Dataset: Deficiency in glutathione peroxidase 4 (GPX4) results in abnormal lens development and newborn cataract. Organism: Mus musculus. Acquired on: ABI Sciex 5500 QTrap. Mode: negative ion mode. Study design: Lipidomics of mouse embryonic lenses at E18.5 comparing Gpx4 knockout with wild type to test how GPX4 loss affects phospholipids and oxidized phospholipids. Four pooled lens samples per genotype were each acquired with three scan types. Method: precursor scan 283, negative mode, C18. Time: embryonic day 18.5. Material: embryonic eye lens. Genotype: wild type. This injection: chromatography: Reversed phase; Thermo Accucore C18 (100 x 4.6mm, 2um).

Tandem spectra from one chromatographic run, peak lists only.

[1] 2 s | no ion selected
472.0, 33
536.9, 100

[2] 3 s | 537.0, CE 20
304.9, 10
316.9, 14
321.0, 11
326.0, 13
329.0, 13
333.0, 15
335.0, 14
337.0, 10
338.8, 19
352.9, 32
355.0, 16
364.9, 19
372.9, 58
390.9, 15
392.9, 29
393.1, 15
410.9, 13
412.9, 16
416.9, 19
436.9, 42
452.9, 14
468.8, 20
472.9, 11
476.9, 21
496.9, 37
516.9, 42
518.9, 34
536.9, 100

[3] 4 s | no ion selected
426.2, 100

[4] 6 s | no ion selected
408.2, 100

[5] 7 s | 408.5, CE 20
123.1, 7
221.1, 5
227.0, 7
256.9, 8
265.0, 23
276.9, 8
282.9, 9
289.0, 10
294.9, 34
298.9, 26
300.9, 34
302.9, 38
304.9, 55
309.0, 10
310.8, 8
312.9, 67
320.8, 6
323.0, 20
325.0, 23
329.0, 38
344.9, 65
348.9, 12
360.9, 10
368.9, 100
370.9, 8
373.0, 8
388.9, 85
390.8, 38

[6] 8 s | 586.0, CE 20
241.1, 19
305.2, 14
314.1, 12
316.0, 29
334.0, 19
362.0, 24
366.0, 24
367.0, 20
379.0, 19
381.9, 16
398.0, 33
402.0, 25
407.4, 18
419.9, 14
422.0, 17
422.9, 13
454.1, 14
457.9, 19
465.9, 22
474.0, 14
486.0, 19
493.6, 24
505.9, 16
525.9, 34
539.8, 33
545.9, 20
566.1, 22
585.9, 100

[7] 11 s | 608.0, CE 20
304.1, 18
326.0, 21
328.0, 21
332.0, 16
334.9, 24
339.9, 31
355.9, 16
373.9, 47
383.8, 16
390.1, 36
392.0, 17
393.9, 34
395.0, 19
403.9, 70
416.1, 19
423.9, 48
434.8, 20
441.9, 28
443.8, 22
447.9, 28
452.1, 18
464.0, 24
507.9, 20
519.9, 19
527.9, 22
567.9, 39
587.8, 68
607.9, 100

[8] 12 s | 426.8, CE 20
193.1, 6
209.0, 4
223.0, 7
255.1, 7
273.0, 8
283.0, 4
299.1, 4
301.0, 6
303.0, 15
318.9, 11
321.0, 7
323.0, 20
327.0, 9
330.9, 7
339.0, 7
340.9, 6
343.0, 13
347.0, 19
354.8, 7
358.9, 11
363.0, 7
366.9, 24
379.0, 6
383.1, 6
386.9, 25
406.9, 30
408.9, 7
426.9, 100

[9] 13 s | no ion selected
432.5, 67
494.4, 100

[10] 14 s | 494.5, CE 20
233.0, 32
301.0, 33
307.0, 33
307.2, 31
311.0, 58
314.9, 37
318.9, 31
323.1, 52
327.0, 50
328.9, 60
330.9, 100
343.0, 47
344.9, 32
349.0, 37
351.0, 75
352.9, 44
354.9, 36
366.9, 58
371.0, 58
374.9, 37
391.0, 73
395.0, 38
414.9, 58
426.9, 32
434.9, 61
454.9, 68
474.9, 72
477.0, 32

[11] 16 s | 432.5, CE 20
155.1, 19
160.9, 11
175.1, 21
180.9, 19
205.1, 13
214.1, 12
241.0, 11
267.0, 31
270.9, 20
279.1, 17
288.9, 39
302.9, 20
306.9, 23
309.0, 76
321.0, 35
324.9, 21
328.9, 15
329.1, 18
330.8, 29
332.9, 30
353.0, 100
365.0, 29
369.0, 16
372.9, 20
374.9, 17
392.9, 80
412.9, 80
414.8, 59

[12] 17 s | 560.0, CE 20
172.1, 62
193.0, 18
216.9, 24
223.0, 18
263.0, 21
283.0, 38
298.1, 29
303.0, 74
308.0, 24
324.1, 41
347.9, 50
352.2, 71
373.9, 65
375.9, 71
381.7, 35
395.9, 53
416.0, 100
427.8, 41
435.9, 38
455.9, 62
477.9, 76
481.9, 41
500.0, 47
513.6, 21
514.1, 21
540.0, 62
559.8, 29
560.1, 79

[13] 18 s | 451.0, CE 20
199.1, 19
298.9, 19
303.0, 20
307.0, 66
310.9, 9
313.0, 8
315.0, 17
319.0, 10
327.0, 73
329.0, 15
333.0, 9
342.9, 31
347.0, 63
348.9, 23
351.0, 45
363.0, 33
364.9, 38
366.9, 17
368.9, 16
371.0, 39
387.0, 22
391.0, 27
410.9, 58
414.8, 10
430.9, 59
432.9, 21
450.9, 100
451.2, 17

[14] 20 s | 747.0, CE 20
298.9, 20
305.0, 24
309.0, 21
359.0, 28
366.9, 21
369.0, 22
390.9, 21
420.9, 22
426.9, 20
431.0, 31
434.9, 29
440.9, 39
454.9, 21
459.0, 21
475.0, 36
494.8, 20
503.0, 66
506.9, 24
522.9, 35
542.9, 26
544.9, 37
562.9, 36
582.9, 35
602.9, 24
606.9, 27
706.8, 47
726.9, 52
746.8, 100

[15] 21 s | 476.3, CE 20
153.0, 19
172.0, 36
179.0, 14
263.0, 12
302.1, 39
303.1, 14
305.0, 45
308.0, 33
340.0, 33
340.9, 28
348.0, 20
353.0, 47
391.0, 14
395.9, 52
396.9, 25
408.9, 22
411.9, 12
412.7, 100
416.0, 12
433.0, 19
435.9, 16
436.8, 25
439.7, 28
455.9, 23
456.9, 25
458.7, 23
476.1, 70
476.3, 12

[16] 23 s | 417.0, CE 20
151.1, 7
165.0, 5
225.0, 7
229.0, 13
233.1, 5
235.0, 6
253.0, 14
271.0, 5
272.9, 6
293.0, 10
301.0, 7
311.0, 5
313.0, 9
316.9, 10
317.1, 14
321.0, 6
326.9, 6
328.9, 5
329.1, 10
333.0, 15
336.9, 21
352.9, 25
357.0, 40
377.0, 33
396.9, 53
398.8, 6
416.9, 100
417.3, 10

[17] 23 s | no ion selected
432.0, 100

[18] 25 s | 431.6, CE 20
113.1, 9
155.0, 16
172.1, 8
173.2, 6
175.0, 39
181.1, 10
187.1, 9
195.0, 24
259.0, 9
284.0, 6
307.0, 6
308.0, 14
317.9, 6
324.0, 7
328.0, 19
332.0, 25
347.2, 6
351.0, 6
352.0, 6
364.0, 7
371.0, 11
371.9, 10
388.0, 11
392.0, 10
411.9, 12
413.8, 100
414.1, 8
431.9, 60

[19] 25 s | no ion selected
426.0, 22
446.0, 100
535.8, 22

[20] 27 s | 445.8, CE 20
142.9, 16
171.0, 33
172.1, 22
181.0, 37
189.0, 17
191.0, 13
209.1, 11
271.9, 11
302.0, 17
307.1, 10
318.0, 15
321.0, 13
322.0, 28
324.0, 12
326.1, 22
336.0, 10
353.8, 40
355.8, 15
356.0, 10
361.0, 12
362.0, 11
366.0, 21
386.0, 26
387.2, 12
399.9, 10
406.0, 35
425.9, 21
445.9, 100

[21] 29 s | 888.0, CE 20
304.3, 17
311.9, 17
326.0, 23
330.0, 70
347.0, 15
355.0, 20
357.1, 15
369.0, 33
402.8, 25
403.9, 23
415.9, 20
447.9, 43
466.0, 100
478.9, 13
548.0, 15
558.9, 30
579.9, 20
582.9, 20
584.9, 27
620.0, 30
624.0, 27
629.9, 17
681.8, 40
723.9, 23
783.9, 15
805.6, 17
867.8, 40
887.8, 48

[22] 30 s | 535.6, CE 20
209.0, 12
298.0, 26
299.0, 14
301.2, 16
306.1, 38
312.2, 12
334.0, 11
352.1, 18
363.0, 16
364.0, 11
370.0, 14
376.0, 9
385.0, 14
391.9, 32
396.1, 19
399.9, 14
401.9, 14
407.9, 10
416.0, 16
432.0, 16
435.9, 38
455.9, 14
466.9, 14
490.0, 27
496.0, 14
515.9, 20
518.0, 10
536.0, 100

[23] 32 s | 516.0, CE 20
172.2, 16
181.0, 8
229.2, 10
301.0, 15
302.1, 16
303.9, 11
312.0, 15
323.9, 11
329.9, 11
332.0, 39
343.0, 22
346.1, 13
352.0, 20
368.0, 13
371.9, 27
375.9, 11
391.9, 13
395.9, 13
401.8, 10
411.9, 10
415.8, 12
428.1, 27
435.9, 10
455.9, 36
475.9, 16
495.9, 32
497.9, 32
515.9, 100

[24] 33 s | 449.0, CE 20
233.0, 15
245.0, 7
285.0, 8
301.0, 24
305.1, 17
307.1, 10
317.0, 16
321.1, 6
324.9, 8
329.0, 8
335.0, 11
340.9, 11
342.9, 10
345.0, 20
347.0, 10
349.0, 24
351.0, 6
352.9, 11
369.0, 19
381.0, 11
388.9, 10
391.1, 14
401.0, 9
408.9, 34
412.7, 83
428.9, 43
430.8, 17
448.9, 100

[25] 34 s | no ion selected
450.0, 100

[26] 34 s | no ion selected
429.5, 100

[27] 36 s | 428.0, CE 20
142.9, 20
143.2, 13
151.0, 7
153.1, 21
163.0, 5
169.1, 25
171.0, 52
173.0, 9
191.0, 7
213.0, 16
240.0, 9
304.0, 20
306.0, 12
320.0, 10
322.0, 6
335.8, 6
340.0, 18
341.9, 23
348.0, 21
348.6, 6
353.8, 19
356.0, 7
368.0, 42
368.6, 21
380.0, 7
388.0, 26
407.9, 23
427.9, 100

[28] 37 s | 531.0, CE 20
303.0, 18
305.0, 12
307.0, 14
319.0, 19
323.0, 28
325.0, 12
338.9, 20
341.0, 22
345.0, 20
347.0, 32
361.0, 14
363.0, 14
364.9, 19
367.0, 48
379.1, 15
386.9, 27
390.9, 12
406.9, 27
410.9, 13
430.9, 18
450.9, 35
466.9, 16
470.9, 43
490.9, 40
502.9, 12
510.9, 49
512.9, 26
530.9, 100

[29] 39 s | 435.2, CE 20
239.0, 5
267.0, 7
271.0, 9
291.0, 11
303.1, 6
305.0, 11
307.0, 11
309.0, 6
311.0, 26
313.0, 11
315.0, 8
317.1, 5
326.9, 11
329.0, 17
330.9, 17
334.9, 19
347.0, 6
349.1, 9
351.0, 12
352.9, 12
355.0, 27
369.0, 5
370.9, 6
374.9, 25
394.9, 28
414.9, 42
416.8, 9
435.0, 100

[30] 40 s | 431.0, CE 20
116.9, 5
189.1, 5
238.9, 9
247.0, 4
261.0, 7
267.0, 5
287.0, 7
290.9, 6
298.9, 10
303.0, 6
305.0, 12
307.0, 39
311.0, 7
317.0, 10
323.0, 10
324.9, 8
327.0, 20
331.0, 26
340.9, 5
347.0, 9
350.9, 18
371.0, 22
383.0, 8
390.9, 39
410.9, 30
412.8, 100
413.3, 5
430.9, 93

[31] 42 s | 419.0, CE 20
167.0, 7
172.1, 21
181.0, 7
200.1, 18
205.0, 9
243.0, 4
249.0, 5
255.0, 12
257.1, 6
267.1, 4
295.0, 11
304.8, 14
307.1, 4
313.0, 8
315.0, 16
317.0, 16
319.0, 24
319.4, 5
333.0, 7
335.0, 14
339.0, 21
354.9, 27
359.0, 39
370.9, 4
378.9, 29
398.9, 26
399.3, 7
418.9, 100

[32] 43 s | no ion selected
537.0, 100

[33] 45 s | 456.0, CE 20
145.1, 9
153.0, 11
157.0, 17
179.0, 12
262.1, 12
283.0, 12
292.2, 17
304.0, 10
308.0, 17
312.0, 50
318.1, 9
325.9, 13
328.1, 11
330.9, 21
332.0, 27
345.9, 24
352.0, 20
356.0, 27
369.9, 14
371.9, 12
376.0, 26
384.2, 10
395.9, 23
415.9, 25
435.9, 12
437.9, 9
455.9, 100
456.2, 9

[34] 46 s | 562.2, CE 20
305.0, 8
313.1, 8
315.9, 6
334.0, 10
338.0, 7
341.1, 5
346.9, 9
348.0, 5
358.0, 6
362.1, 6
370.9, 18
377.9, 11
379.0, 6
386.9, 5
389.0, 6
398.0, 19
417.9, 10
437.0, 11
438.0, 10
441.9, 12
456.9, 11
461.9, 7
476.7, 5
478.0, 11
541.9, 7
543.0, 8
561.9, 20
562.6, 100

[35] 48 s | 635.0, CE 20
327.0, 20
330.9, 30
354.9, 16
364.9, 18
366.9, 23
371.1, 30
375.0, 16
381.0, 24
383.0, 21
404.9, 16
410.9, 21
412.9, 26
422.9, 20
430.9, 23
450.9, 17
453.0, 23
468.9, 22
471.0, 47
491.0, 28
495.0, 16
510.9, 25
514.9, 19
530.9, 23
554.9, 16
574.9, 30
594.9, 33
614.8, 38
634.9, 100

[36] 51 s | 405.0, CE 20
172.1, 11
186.1, 17
197.0, 6
205.1, 9
207.1, 5
241.0, 12
255.0, 6
259.0, 9
261.0, 12
277.1, 5
281.0, 28
299.0, 6
301.0, 17
305.0, 11
317.0, 13
317.2, 7
318.9, 9
321.0, 20
325.0, 20
337.0, 14
341.0, 13
345.0, 27
346.9, 6
361.0, 10
365.0, 28
384.9, 31
387.0, 8
404.9, 100

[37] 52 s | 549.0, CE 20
297.1, 19
299.0, 25
301.0, 15
304.9, 14
321.0, 16
325.1, 24
330.9, 17
341.0, 16
345.1, 32
357.0, 25
361.0, 17
364.9, 64
375.0, 15
383.0, 36
384.9, 51
402.9, 14
404.9, 25
409.0, 20
424.9, 47
428.9, 18
442.9, 20
448.9, 27
468.9, 24
488.9, 40
508.9, 31
528.9, 88
531.0, 16
548.9, 100

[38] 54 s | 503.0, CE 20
299.0, 14
307.0, 8
315.0, 22
317.0, 8
319.0, 42
339.0, 36
340.9, 10
343.0, 8
354.9, 22
357.0, 9
359.0, 29
371.0, 12
375.0, 21
377.0, 18
378.9, 24
382.9, 17
398.9, 14
400.9, 9
402.9, 26
412.8, 15
416.8, 8
423.0, 20
438.9, 8
442.9, 33
462.9, 40
482.9, 35
502.9, 100
503.2, 9

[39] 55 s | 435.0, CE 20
116.9, 5
201.0, 4
216.9, 5
223.0, 6
267.0, 4
275.0, 6
283.1, 4
288.9, 5
291.0, 4
307.0, 16
311.0, 20
314.9, 4
328.9, 13
331.0, 16
335.0, 24
347.0, 11
350.9, 5
352.8, 10
354.9, 16
367.0, 7
368.9, 4
371.0, 8
375.0, 20
394.9, 35
395.7, 5
414.9, 29
416.9, 7
435.0, 100

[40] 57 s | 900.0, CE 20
309.0, 33
316.9, 43
338.0, 20
345.0, 53
352.0, 20
382.9, 17
390.0, 23
396.9, 47
399.1, 30
410.0, 40
419.9, 100
428.0, 20
468.9, 17
522.0, 33
540.9, 20
549.9, 27
561.9, 37
586.0, 23
593.9, 20
595.9, 17
610.8, 53
615.9, 20
631.9, 27
720.0, 90
735.9, 27
859.7, 30
879.8, 37
899.8, 27

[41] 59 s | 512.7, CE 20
301.0, 11
303.0, 13
305.1, 15
307.0, 8
321.0, 12
323.0, 22
327.0, 11
329.0, 17
331.0, 13
339.0, 13
341.0, 12
345.0, 10
347.0, 16
349.0, 30
365.0, 10
367.0, 8
368.9, 35
387.0, 16
388.9, 18
393.0, 11
409.0, 10
412.9, 12
428.9, 12
432.9, 31
452.9, 19
472.9, 23
492.9, 32
512.9, 100

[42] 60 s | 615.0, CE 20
311.0, 15
319.0, 15
335.0, 17
371.0, 22
375.0, 16
378.9, 19
382.9, 23
391.0, 37
392.9, 17
402.9, 23
424.9, 21
428.9, 44
430.9, 45
451.0, 25
452.9, 17
462.9, 22
470.9, 28
474.9, 21
486.9, 27
490.9, 28
494.9, 37
508.9, 17
534.9, 22
550.7, 19
554.8, 35
574.9, 24
594.9, 66
614.9, 100

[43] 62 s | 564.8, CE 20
313.0, 15
321.0, 31
323.0, 19
335.0, 13
346.9, 14
348.9, 14
350.9, 16
356.9, 34
361.0, 24
373.0, 29
375.0, 14
380.9, 50
384.9, 18
390.9, 13
397.0, 18
400.9, 38
420.9, 14
424.9, 16
440.9, 27
444.9, 18
460.9, 13
464.9, 13
484.9, 43
504.9, 20
524.9, 36
544.9, 37
564.5, 45
564.9, 100

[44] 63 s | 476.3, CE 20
129.0, 28
211.1, 32
215.1, 25
306.0, 27
308.9, 21
313.0, 40
325.0, 29
329.0, 30
334.9, 27
352.0, 21
353.0, 40
356.0, 41
372.9, 32
375.9, 36
376.9, 48
386.7, 21
390.0, 24
396.0, 55
397.0, 35
412.7, 54
412.9, 31
415.9, 36
416.9, 44
435.9, 21
436.9, 53
455.9, 20
458.9, 37
476.0, 100

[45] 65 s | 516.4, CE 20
211.1, 22
302.1, 29
306.9, 40
326.9, 29
327.9, 29
330.9, 32
332.1, 60
332.9, 43
340.9, 16
342.9, 16
349.0, 24
351.0, 14
352.1, 19
366.9, 14
372.9, 73
381.0, 25
389.0, 19
392.9, 43
397.0, 17
430.9, 22
436.0, 27
437.0, 19
455.9, 35
469.0, 19
479.0, 24
496.9, 100
498.8, 44
516.6, 22

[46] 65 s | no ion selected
406.6, 100

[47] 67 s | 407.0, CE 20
113.1, 4
171.0, 7
216.9, 5
223.1, 5
241.0, 4
251.0, 4
263.0, 4
274.9, 42
283.0, 4
292.9, 55
299.0, 10
303.0, 14
307.0, 10
310.9, 42
314.8, 4
318.9, 7
321.0, 8
323.0, 5
327.0, 8
342.9, 5
347.0, 22
352.9, 4
362.9, 4
367.0, 38
370.9, 13
387.0, 26
388.9, 19
406.9, 100

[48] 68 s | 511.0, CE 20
301.0, 12
303.0, 19
304.9, 10
307.1, 24
319.0, 19
321.0, 19
327.0, 26
334.9, 15
339.1, 11
343.0, 16
347.0, 45
353.0, 21
364.9, 13
367.0, 26
369.0, 12
382.9, 15
386.9, 32
390.9, 26
396.9, 11
406.9, 16
410.9, 20
425.0, 11
426.9, 15
430.9, 28
450.9, 37
490.9, 26
492.8, 40
510.9, 100

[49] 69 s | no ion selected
492.6, 100

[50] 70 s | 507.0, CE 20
171.1, 14
303.0, 28
306.9, 11
315.1, 13
320.9, 17
323.0, 27
325.0, 13
337.0, 18
338.9, 10
341.0, 32
343.0, 24
358.9, 15
362.9, 23
381.0, 21
382.9, 20
398.9, 22
400.9, 15
406.9, 25
420.9, 15
422.9, 10
426.9, 14
438.9, 12
447.0, 22
466.9, 36
469.0, 10
486.9, 18
487.1, 13
506.9, 100

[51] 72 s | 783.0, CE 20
325.0, 29
349.2, 29
355.0, 22
365.0, 20
383.0, 25
401.0, 20
403.0, 22
411.0, 21
416.9, 25
420.9, 30
434.9, 28
452.9, 21
460.9, 23
466.9, 27
474.9, 29
516.9, 33
531.0, 22
538.9, 34
554.9, 31
558.9, 47
578.9, 31
598.9, 28
616.9, 21
618.9, 43
662.9, 30
695.1, 25
762.9, 26
782.9, 100
